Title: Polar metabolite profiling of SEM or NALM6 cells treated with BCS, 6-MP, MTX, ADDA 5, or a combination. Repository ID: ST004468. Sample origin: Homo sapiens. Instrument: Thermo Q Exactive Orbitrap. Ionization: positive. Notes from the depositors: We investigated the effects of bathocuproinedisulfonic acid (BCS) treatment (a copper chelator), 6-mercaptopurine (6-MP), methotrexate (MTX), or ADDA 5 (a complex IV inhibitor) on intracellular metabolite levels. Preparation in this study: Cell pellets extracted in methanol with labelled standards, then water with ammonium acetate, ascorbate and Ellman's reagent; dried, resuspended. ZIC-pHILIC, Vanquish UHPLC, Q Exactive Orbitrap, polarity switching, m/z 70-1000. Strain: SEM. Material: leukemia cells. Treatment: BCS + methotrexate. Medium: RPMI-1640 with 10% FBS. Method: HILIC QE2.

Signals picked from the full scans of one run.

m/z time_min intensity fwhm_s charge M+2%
144.982 0.09 1.8e5 11 - -
74.060 0.12 8.0e5 12 - -
115.050 0.14 9.3e5 12 - -
97.063 0.14 7.0e5 14 - -
124.051 0.19 8.0e5 12 - -
98.075 0.19 3.1e5 8 - -
98.047 0.22 1.1e6 8 - -
124.040 0.24 1.7e5 12 - -
125.094 0.27 2.1e5 12 - -
119.082 0.29 1.1e6 6 - -
76.039 0.29 5.2e5 6 - -
74.096 0.29 5.1e5 8 - -
99.068 0.37 3.7e5 8 - -
124.094 0.37 3.5e5 9 - -
99.079 0.39 1.7e6 15 - -
115.050 0.39 1.4e6 9 - -
101.035 0.39 1.4e6 9 - -
126.093 0.39 4.4e5 60 - -
124.124 0.39 3.1e5 15 - -
721.505 0.39 2.5e5 15 - -
444.379 0.39 1.9e5 8 - -
76.039 0.42 1.3e6 8 - -
119.082 0.42 1.3e6 8 - -
115.087 0.42 1.2e6 8 - -
100.087 0.42 9.6e5 9 - -
130.098 0.42 8.4e5 8 - -
99.092 0.42 7.3e5 8 - -
86.084 0.42 6.4e5 6 - -
249.146 0.42 2.4e5 15 - -
88.022 0.42 1.6e5 45 - -
94.065 0.42 1.6e5 12 - -
87.055 0.44 1.3e6 8 - -
98.047 0.44 8.7e5 15 - -
89.071 0.44 4.6e5 8 - -
98.074 0.44 3.6e5 23 - -
460.203 0.44 3.6e5 14 - -
461.358 0.44 2.1e5 15 - -
152.034 0.44 1.9e5 53 - -
74.096 0.49 5.8e5 11 - -
100.112 0.49 5.6e5 6 - -
98.068 0.49 3.9e5 20 - -
178.159 0.49 1.7e5 17 - -
72.068 0.52 8.3e5 8 - -
124.072 0.52 2.0e5 36 - -
107.060 0.55 1.4e6 9 - -
124.051 0.55 6.9e5 9 - -
99.068 0.55 5.5e5 8 - -
195.135 0.55 2.3e5 57 - -
108.068 0.55 2.0e5 9 - -
94.053 0.55 1.6e5 24 - -
97.076 0.57 9.1e5 9 - -
124.098 0.60 1.5e5 48 - -
124.051 0.67 9.3e5 8 - -
176.106 0.67 1.8e5 48 - -
125.107 0.67 1.7e5 26 - -
124.082 0.70 1.8e6 35 - -
120.044 0.70 5.8e5 166 - -
86.073 0.70 2.1e5 12 - -
107.060 0.72 1.6e6 6 1 -
115.050 0.72 1.2e6 6 - -
76.039 0.72 1.2e6 6 - -
115.087 0.72 1.0e6 6 - -
100.087 0.72 9.9e5 6 - -
119.082 0.72 9.3e5 8 - -
99.068 0.72 4.9e5 6 - -
84.044 0.72 4.0e5 8 - -
90.055 0.72 3.3e5 6 - -
95.024 0.72 1.6e5 26 - -
135.080 0.75 1.8e5 9 - -
74.096 0.80 5.0e5 24 - -
120.066 0.80 4.7e5 17 - -
104.071 0.80 2.2e5 8 - -
135.080 0.80 1.7e5 6 - -
172.133 0.80 1.5e5 21 - -
202.109 0.82 1.6e6 114 1 -
124.051 0.82 9.5e5 18 - -
229.119 0.82 4.4e5 18 - -
256.130 0.82 2.0e5 11 - -
103.050 0.82 2.0e5 21 - -
146.071 0.82 1.6e5 30 - -
190.109 0.85 1.8e6 54 - -
231.135 0.85 6.9e5 8 - -
219.135 0.85 5.6e5 68 - -
233.151 0.85 5.6e5 6 - -
222.135 0.85 5.2e5 6 - -
235.130 0.85 3.3e5 8 - -
218.140 0.85 3.3e5 9 - -
174.090 0.85 3.2e5 26 - -
191.129 0.85 2.9e5 8 - -
272.161 0.85 2.6e5 17 - -
226.130 0.85 2.5e5 9 - -
258.146 0.85 2.4e5 9 - -
237.146 0.85 2.2e5 12 - -
261.146 0.85 2.2e5 14 - -
224.151 0.85 2.1e5 9 - -
162.103 0.85 1.9e5 27 - -
290.172 0.85 1.9e5 5 - -
260.162 0.85 1.8e5 9 - -
286.141 0.85 1.7e5 23 - -
235.167 0.85 1.7e5 8 - -
209.140 0.85 1.7e5 30 - -
180.113 0.85 1.6e5 26 - -
101.035 0.87 1.8e6 5 - -
115.050 0.87 1.7e6 5 - -
76.039 0.87 1.6e6 5 - -
86.079 0.87 1.5e6 5 - -
100.063 0.87 1.5e6 6 - -
100.087 0.87 1.3e6 5 - -
86.084 0.87 6.9e5 9 - -
124.101 0.87 2.1e5 20 - -
138.055 0.87 2.1e5 63 - -
160.072 0.87 1.6e5 32 - -
253.104 0.90 5.4e5 15 - -
99.068 0.90 5.2e5 8 - -
721.505 0.90 4.1e5 11 - -
124.096 0.90 2.7e5 23 - -
680.478 0.90 2.1e5 18 - -
444.379 0.90 1.8e5 21 - -
179.027 0.95 2.4e5 9 - -
237.196 0.97 4.6e5 27 - -
124.103 0.97 1.9e5 17 - -
352.320 0.97 1.8e5 20 - -
162.085 0.97 1.6e5 53 - -
124.083 1.00 1.6e6 44 - -
100.039 1.00 3.8e5 26 - -
102.128 1.02 1.6e5 12 - -
98.074 1.07 4.0e5 35 - -
85.078 1.07 2.4e5 26 - -
249.109 1.07 1.6e5 30 - -
154.990 1.12 6.7e5 15 - -
112.051 1.17 1.8e6 14 - -
115.050 1.17 1.5e6 14 - -
130.098 1.17 1.3e6 9 - -
100.087 1.17 1.3e6 12 - -
124.051 1.17 1.2e6 12 - -
114.066 1.17 1.1e6 11 - -
169.108 1.17 1.1e6 33 - -
167.129 1.17 1.1e6 15 - -
109.076 1.17 1.0e6 9 - -
194.140 1.17 9.9e5 23 - -
99.092 1.17 9.8e5 9 - -
95.060 1.17 8.3e5 14 - -
99.068 1.17 7.1e5 18 - -
114.103 1.17 6.6e5 11 - -
96.056 1.17 6.5e5 18 - -
96.068 1.17 6.3e5 12 - -
75.055 1.17 5.9e5 14 - -
84.044 1.17 5.7e5 11 - -
180.124 1.17 5.7e5 23 - -
233.151 1.17 5.5e5 14 - -
144.113 1.17 5.2e5 11 - -
210.135 1.17 4.7e5 21 - -
108.056 1.17 3.8e5 11 - -
169.145 1.17 3.6e5 15 - -
224.114 1.17 3.3e5 35 - -
185.140 1.17 2.5e5 12 - -
157.108 1.17 2.5e5 14 - -
82.065 1.17 2.2e5 20 - -
207.135 1.17 2.1e5 42 - -
263.161 1.17 1.7e5 15 - -
221.151 1.17 1.5e5 14 - -
181.108 1.20 1.8e6 29 - -
124.082 1.20 1.6e6 38 - -
115.087 1.20 1.6e6 14 - -
128.082 1.20 1.4e6 14 - -
86.079 1.20 1.4e6 18 - -
119.082 1.20 1.4e6 14 - -
124.083 1.20 1.3e6 18 - -
87.055 1.20 1.3e6 14 - -
74.060 1.20 1.2e6 15 - -
158.092 1.20 1.1e6 14 - -
84.056 1.20 1.1e6 14 - -
117.066 1.20 1.0e6 14 - -
144.077 1.20 6.5e5 14 - -
86.084 1.20 5.9e5 14 - -
116.082 1.20 5.6e5 14 - -
155.129 1.20 5.4e5 33 - -
89.071 1.20 5.3e5 15 - -
179.129 1.20 5.1e5 27 - -
90.055 1.20 4.7e5 18 - -
73.076 1.20 4.6e5 21 - -
111.079 1.20 3.9e5 9 - -
141.114 1.20 3.9e5 11 - -
84.064 1.20 3.8e5 14 - -
129.066 1.20 3.7e5 18 - -
113.107 1.20 3.7e5 24 - -
182.104 1.20 3.3e5 27 - -
124.124 1.20 2.7e5 42 - -
179.027 1.20 2.6e5 8 - -
86.073 1.20 2.5e5 21 - -
198.135 1.20 2.4e5 20 - -
94.045 1.20 2.4e5 18 - -
85.073 1.20 2.4e5 9 - -
71.060 1.20 2.2e5 29 - -
191.112 1.20 2.0e5 69 - -
146.092 1.20 2.0e5 42 - -
223.130 1.20 1.7e5 26 - -
253.141 1.20 1.6e5 39 - -
76.039 1.22 1.5e6 14 - -
172.108 1.22 2.4e5 33 - -
